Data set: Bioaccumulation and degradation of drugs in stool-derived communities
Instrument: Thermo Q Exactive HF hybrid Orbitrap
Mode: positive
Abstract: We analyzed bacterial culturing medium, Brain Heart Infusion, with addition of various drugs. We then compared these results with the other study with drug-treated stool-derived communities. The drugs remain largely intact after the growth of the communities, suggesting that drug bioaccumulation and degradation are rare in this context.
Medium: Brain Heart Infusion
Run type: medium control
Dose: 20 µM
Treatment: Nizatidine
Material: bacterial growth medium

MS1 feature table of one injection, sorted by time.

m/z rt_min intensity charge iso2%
302.5181 2.42 1.9e6 - -
97.0763 2.42 1.7e6 - -
635.3397 2.42 4.6e6 1 -
292.1655 2.42 3.7e6 - -
326.1477 2.42 3.3e6 - -
300.1919 2.42 2.1e6 - -
673.2955 2.42 1.9e6 - -
614.3059 2.42 1.5e6 - -
652.3671 2.42 1.1e6 - -
600.2466 2.43 3.5e6 1 -
805.3912 2.43 2.0e6 - -
243.1088 2.43 1.9e6 - -
510.3285 2.43 1.4e6 - -
231.1705 2.43 1.0e6 - -
876.4008 2.43 9.5e5 - -
276.1344 2.44 2.9e6 - -
232.0937 2.44 2.5e6 - -
224.1394 2.44 2.2e6 - -
518.2646 2.44 2.1e6 - -
389.2397 2.44 1.4e6 - -
145.0972 2.44 1.2e6 - -
345.2134 2.44 1.2e6 - -
392.2290 2.44 1.1e6 - -
383.2289 2.44 1.0e6 - -
419.7267 2.44 1.0e6 - -
486.2925 2.44 9.9e5 - -
88.1125 2.44 7.1e5 - -
274.1400 2.44 6.1e5 - -
150.5745 2.44 4.8e5 - -
151.0579 2.44 3.4e6 - -
747.3383 2.44 3.0e6 1 -
417.2134 2.44 2.3e6 - -
553.3347 2.44 2.3e6 1 -
242.1135 2.44 2.1e6 - -
146.0812 2.44 2.1e6 - -
320.1618 2.44 1.8e6 - -
221.0921 2.44 1.8e6 - -
87.0267 2.44 1.8e6 - -
141.0820 2.44 1.6e6 - -
61.0113 2.44 1.5e6 - -
254.1611 2.44 1.5e6 - -
450.2445 2.44 1.5e6 - -
100.0760 2.44 1.3e6 - -
357.1770 2.44 1.2e6 - -
814.4564 2.44 1.1e6 - -
610.3565 2.44 1.1e6 - -
151.0553 2.44 1.0e6 - -
166.0532 2.44 9.6e5 - -
401.2876 2.44 9.1e5 - -
241.1548 2.44 8.9e5 - -
157.1023 2.44 7.9e5 - -
314.2075 2.44 7.4e5 - -
382.2450 2.44 7.1e5 - -
112.1033 2.44 7.0e5 - -
473.2977 2.44 6.2e5 - -
314.2185 2.44 6.0e5 - -
456.2819 2.44 4.5e5 - -
171.1128 2.44 4.0e5 - -
205.0973 2.44 3.9e5 - -
132.0742 2.44 3.5e5 - -
195.1606 2.45 3.4e6 - -
796.3641 2.45 1.9e6 1 -
441.6354 2.45 1.7e6 - -
306.1471 2.45 1.2e6 - -
126.1027 2.45 1.2e6 - -
148.0428 2.45 8.2e5 - -
364.1886 2.45 6.2e5 - -
103.0546 2.45 5.6e5 - -
114.0664 2.45 5.0e5 - -
300.2029 2.45 4.6e5 - -
272.1971 2.45 4.6e5 - -
442.1369 2.45 4.3e5 - -
304.1504 2.45 3.9e5 - -
393.2135 2.45 3.9e5 - -
267.1340 2.46 4.7e6 1 -
619.2908 2.46 4.2e6 1 -
157.0972 2.46 1.4e6 - -
769.4816 2.46 4.8e5 - -
132.0962 2.46 4.7e5 - -
444.2824 2.46 4.1e5 - -
274.1762 2.46 1.7e6 1 -
155.0815 2.46 1.3e6 - -
84.2664 2.46 4.5e5 - -
378.2025 2.47 4.0e6 1 -
72.4882 2.47 2.4e6 - -
330.2026 2.47 2.3e6 1 -
86.0605 2.47 2.3e6 - -
472.2769 2.47 2.1e6 1 -
449.2399 2.47 1.9e6 - -
270.1561 2.47 1.9e6 - -
652.9045 2.47 1.7e6 - -
429.2708 2.47 1.4e6 - -
103.0869 2.47 1.4e6 - -
72.4895 2.47 1.3e6 - -
357.2132 2.47 1.3e6 - -
163.0979 2.47 1.0e6 - -
289.1393 2.47 9.9e5 - -
326.7052 2.47 9.3e5 - -
359.2290 2.47 9.0e5 - -
201.1235 2.47 8.1e5 - -
217.1182 2.47 7.7e5 - -
263.1715 2.47 7.6e5 - -
163.1023 2.47 7.5e5 - -
72.5997 2.47 7.3e5 - -
447.2269 2.47 7.0e5 - -
723.4406 2.47 5.5e5 - -
254.1136 2.47 5.1e5 - -
377.1921 2.47 5.1e5 - -
295.1765 2.47 4.8e5 - -
198.1238 2.47 4.8e5 - -
72.6010 2.47 4.6e5 - -
118.5973 2.47 4.3e5 - -
182.9853 2.47 4.1e5 - -
185.0923 2.47 4.1e5 - -
706.3233 2.47 3.9e5 - -
167.0817 2.47 3.7e5 - -
440.2507 2.47 3.6e5 - -
286.1762 2.48 4.7e6 1 -
130.0864 2.48 3.2e6 - -
181.0972 2.48 2.8e6 1 -
546.2926 2.48 2.1e6 1 -
373.2446 2.48 1.9e6 - -
245.1498 2.48 1.8e6 - -
187.1078 2.48 1.8e6 - -
262.1187 2.48 1.7e6 - -
470.2975 2.48 1.6e6 1 -
367.1502 2.48 1.5e6 - -
698.4079 2.48 1.4e6 1 -
84.0812 2.48 1.2e6 - -
365.1921 2.48 1.2e6 - -
158.0812 2.48 1.0e6 - -
415.2552 2.48 8.7e5 - -
302.2074 2.48 7.7e5 - -
475.2223 2.48 7.6e5 - -
218.1024 2.48 7.5e5 - -
350.1739 2.48 6.5e5 - -
147.0895 2.48 6.1e5 - -
525.3039 2.48 6.0e5 - -
238.1076 2.48 5.7e5 - -
226.0823 2.48 5.6e5 - -
385.2083 2.48 5.1e5 - -
368.2294 2.48 4.8e5 - -
484.2409 2.48 4.7e5 - -
229.1183 2.48 4.7e5 - -
312.1919 2.48 4.2e5 - -
375.2241 2.48 4.1e5 - -
506.2980 2.48 4.0e5 - -
288.6791 2.48 4.0e5 - -
479.2978 2.48 3.7e5 - -
686.3989 2.49 3.4e6 1 9
245.1608 2.49 2.6e6 - -
780.3907 2.49 2.1e6 1 -
245.1245 2.49 1.8e6 - -
328.1392 2.49 1.7e6 - -
354.2001 2.49 1.4e6 - -
141.0659 2.49 1.3e6 - -
310.1741 2.49 1.2e6 - -
224.1757 2.49 1.2e6 - -
183.1129 2.49 1.1e6 - -
568.2744 2.49 1.1e6 - -
400.1846 2.49 1.0e6 - -
122.0636 2.49 1.0e6 - -
620.2738 2.49 9.3e5 1 -
156.0768 2.49 9.2e5 - -
446.2610 2.49 6.9e5 - -
105.0372 2.49 6.2e5 - -
720.3918 2.49 5.8e5 - -
322.1748 2.49 5.0e5 - -
74.9306 2.49 4.9e5 - -
316.1504 2.49 4.3e5 - -
201.1368 2.49 3.9e5 - -
407.2277 2.49 3.7e5 - -
123.0555 2.49 3.6e5 - -
225.1212 2.49 3.9e6 1 -
681.3223 2.49 2.0e6 1 -
551.2999 2.49 2.0e6 2 -
708.3806 2.49 1.6e6 1 -
562.2906 2.49 1.1e6 - -
89.0713 2.49 1.0e6 - -
181.0584 2.49 9.7e5 - -
555.2451 2.49 7.9e5 - -
134.1127 2.49 6.6e5 - -
194.0223 2.49 5.4e5 - -
588.3029 2.49 5.3e5 - -
243.1341 2.50 2.0e6 - -
247.1031 2.50 1.8e6 1 -
525.2671 2.50 1.4e6 1 -
730.3624 2.50 1.4e6 - -
573.2821 2.50 1.3e6 2 -
607.2754 2.50 1.3e6 2 -
222.1213 2.50 1.1e6 - -
165.0136 2.50 5.3e5 - -
124.0871 2.51 1.4e6 - -
315.0904 2.51 1.1e6 - -
259.1031 2.51 8.0e5 - -
641.2699 2.51 7.9e5 2 -
770.8510 2.51 7.5e5 - -
798.3503 2.51 6.5e5 - -
838.8385 2.51 5.9e5 - -
327.0905 2.51 3.8e5 - -
403.0469 2.51 3.6e5 - -
245.0510 2.51 3.1e6 - -
313.0383 2.51 1.9e6 - -
634.8763 2.51 1.7e6 1 -
136.0758 2.51 1.1e6 - -
702.8640 2.51 9.9e5 - -
165.0547 2.51 9.1e5 - -
201.0871 2.51 9.1e5 - -
245.0896 2.51 7.9e5 - -
267.0717 2.51 7.6e5 - -
350.1213 2.51 7.4e5 - -
215.1269 2.51 6.0e5 - -
569.2311 2.51 6.0e5 - -
449.0134 2.51 5.8e5 - -
105.0426 2.51 5.5e5 - -
383.0780 2.51 5.3e5 - -
675.2636 2.51 5.1e5 2 -
335.0591 2.51 5.0e5 - -
703.3039 2.51 4.6e5 1 -
236.1121 2.51 3.8e5 - -
434.0001 2.52 4.2e6 1 -
498.9015 2.52 4.0e6 - -
362.0201 2.52 3.5e6 1 -
501.9876 2.52 2.7e6 1 -
566.8889 2.52 2.6e6 1 -
294.0324 2.52 2.4e6 - -
185.1149 2.52 1.9e6 1 -
381.0259 2.52 1.6e6 - -
569.9751 2.52 1.4e6 - -
547.2489 2.52 1.3e6 1 -
637.9622 2.52 1.0e6 - -
430.0076 2.52 9.3e5 - -
437.0859 2.52 8.1e5 - -
573.0609 2.52 6.6e5 - -
709.2565 2.52 6.5e5 - -
705.9505 2.52 5.9e5 - -
369.0987 2.52 5.6e5 - -
505.0737 2.52 5.2e5 - -
497.9953 2.52 5.0e5 - -
773.9362 2.52 4.0e5 - -
841.9252 2.52 3.9e5 - -
565.9819 2.52 3.6e5 - -
637.2178 2.52 3.6e5 - -
517.0009 2.52 3.5e5 - -
163.0473 2.52 3.5e5 - -
86.0604 2.53 2.8e6 - -
170.1004 2.53 9.7e5 - -
132.0033 2.53 6.0e5 - -
203.0767 2.53 4.8e5 - -
236.0716 2.53 1.4e6 - -
176.0659 2.53 1.1e6 - -
80.1315 2.53 8.2e5 - -
274.0276 2.53 4.5e5 - -
342.0149 2.53 4.3e5 - -
413.0884 2.53 3.9e5 - -
146.1176 2.54 4.5e6 1 -
126.1367 2.54 3.2e6 - -
369.0624 2.54 1.3e6 - -
277.1136 2.54 1.2e6 - -
513.9513 2.54 8.2e5 - -
399.2352 2.54 8.1e5 - -
313.0749 2.54 7.7e5 - -
206.0402 2.54 7.1e5 - -
381.0624 2.54 6.9e5 - -
437.0497 2.54 5.9e5 - -
402.1245 2.54 5.1e5 - -
657.1348 2.54 4.1e5 - -
577.2269 2.54 3.5e5 - -
228.0220 2.54 3.5e6 - -
301.0748 2.54 3.2e6 - -
377.9763 2.54 2.7e6 - -
296.0095 2.54 2.3e6 - -
499.1777 2.54 2.2e6 1 -
445.9638 2.54 1.6e6 - -
216.0220 2.54 1.4e6 - -
180.0744 2.54 1.4e6 - -
521.1598 2.54 1.2e6 1 -
376.1871 2.54 1.1e6 - -
491.2502 2.54 8.7e5 - -
340.1847 2.54 8.0e5 - -
345.1011 2.54 7.9e5 - -
519.1864 2.54 7.6e5 - -
330.1402 2.54 7.2e5 - -
363.9970 2.54 6.5e5 - -
275.0615 2.54 6.5e5 - -
331.0855 2.54 6.2e5 - -
431.9843 2.54 5.8e5 - -
581.9385 2.54 5.2e5 - -
513.2323 2.54 4.7e5 - -
424.2172 2.54 4.6e5 - -
541.1682 2.54 4.4e5 - -
265.0595 2.54 4.2e5 - -
304.1244 2.54 4.0e5 - -
373.1593 2.54 3.8e5 - -
148.0345 2.55 3.7e6 - -
497.2046 2.55 1.8e6 1 -
255.1317 2.55 1.5e6 - -
274.1762 2.55 9.7e5 - -
296.1585 2.55 8.3e5 - -
402.2348 2.55 7.4e5 - -
263.0980 2.55 6.9e5 - -
394.1588 2.55 6.4e5 - -
284.0095 2.55 5.5e5 - -
398.1278 2.55 5.4e5 - -
356.1799 2.55 5.3e5 - -
338.1694 2.55 4.6e5 - -
467.1753 2.55 4.6e5 - -
343.0491 2.55 4.3e5 - -
338.1190 2.55 3.8e5 - -
475.2226 2.56 2.6e6 1 -
311.0592 2.56 2.3e6 - -
221.0956 2.56 2.1e6 - -
530.2338 2.56 1.8e6 - -
393.0259 2.56 1.3e6 - -
316.1870 2.56 1.1e6 - -
318.2025 2.56 9.0e5 - -
380.1429 2.56 8.9e5 - -
209.0923 2.56 8.8e5 - -
372.1768 2.56 8.4e5 - -
523.2008 2.56 7.5e5 - -
382.1958 2.56 7.1e5 - -
299.0591 2.56 6.8e5 - -
379.0470 2.56 6.6e5 - -
536.2697 2.56 5.9e5 - -
215.0404 2.56 5.9e5 - -
528.3029 2.56 5.6e5 - -
374.2286 2.56 5.4e5 - -
429.1984 2.56 4.5e5 - -
318.1485 2.56 4.4e5 - -
102.0917 2.56 4.0e5 - -
384.1130 2.56 3.8e5 - -
169.9859 2.56 3.5e5 - -
69.0340 2.56 3.8e6 - -
184.0945 2.56 3.5e6 - -
325.0385 2.56 2.8e6 - -
247.0803 2.56 2.7e6 1 -
227.1028 2.56 2.1e6 1 -
303.0564 2.56 2.0e6 - -
167.0816 2.56 1.9e6 - -
199.1079 2.56 1.8e6 - -
358.1611 2.56 1.6e6 - -
84.0812 2.56 1.3e6 - -
360.2132 2.56 1.3e6 - -
225.0347 2.56 1.3e6 - -
514.2874 2.56 1.2e6 1 -
272.1607 2.56 1.2e6 - -
138.0527 2.56 1.1e6 - -
186.0874 2.56 8.9e5 - -
249.0848 2.56 8.6e5 - -
593.2545 2.56 8.6e5 - -
231.0977 2.56 8.5e5 - -
552.2157 2.56 7.8e5 - -
68.0500 2.56 7.8e5 - -
445.1932 2.56 7.6e5 - -
243.0776 2.56 7.3e5 - -
326.1694 2.56 6.7e5 - -
271.0402 2.56 6.5e5 - -
143.1181 2.56 6.4e5 - -
80.0500 2.56 5.9e5 - -
375.1880 2.56 4.1e5 - -
648.2653 2.56 3.6e5 - -
288.1068 2.57 4.5e6 1 8
354.0774 2.57 3.2e6 1 -
316.1367 2.57 2.5e6 - -
205.0684 2.57 2.2e6 - -
101.0601 2.57 2.1e6 - -
100.0760 2.57 1.9e6 - -
626.2800 2.57 1.7e6 1 -
571.2725 2.57 1.2e6 - -
501.2196 2.57 1.2e6 - -
431.1888 2.57 9.6e5 - -
126.0221 2.57 7.6e5 - -
518.2462 2.57 7.3e5 - -
173.0922 2.57 6.5e5 - -
244.0929 2.57 5.5e5 - -
418.1459 2.57 5.4e5 - -
348.1597 2.57 5.2e5 - -
358.1975 2.57 4.3e5 - -
328.1505 2.57 4.2e5 - -
546.2591 2.57 4.0e5 - -
344.1458 2.57 3.8e5 - -
433.2425 2.58 2.3e6 - -
274.0913 2.58 1.8e6 - -
327.1164 2.58 1.5e6 - -
365.1801 2.58 1.5e6 - -
277.0896 2.58 1.1e6 - -
628.3299 2.58 8.9e5 1 -
153.0660 2.58 8.4e5 - -
477.2381 2.58 7.9e5 - -
650.3122 2.58 7.8e5 - -
212.0919 2.58 4.6e5 - -
370.1411 2.58 4.6e5 - -
597.2894 2.58 4.5e5 - -
389.2402 2.58 4.4e5 - -
244.0795 2.58 3.8e5 - -
225.0983 2.59 4.1e6 - -
312.1532 2.59 2.8e6 - -
371.2291 2.59 2.1e6 1 -
229.1184 2.59 1.8e6 - -
354.1644 2.59 1.7e6 - -
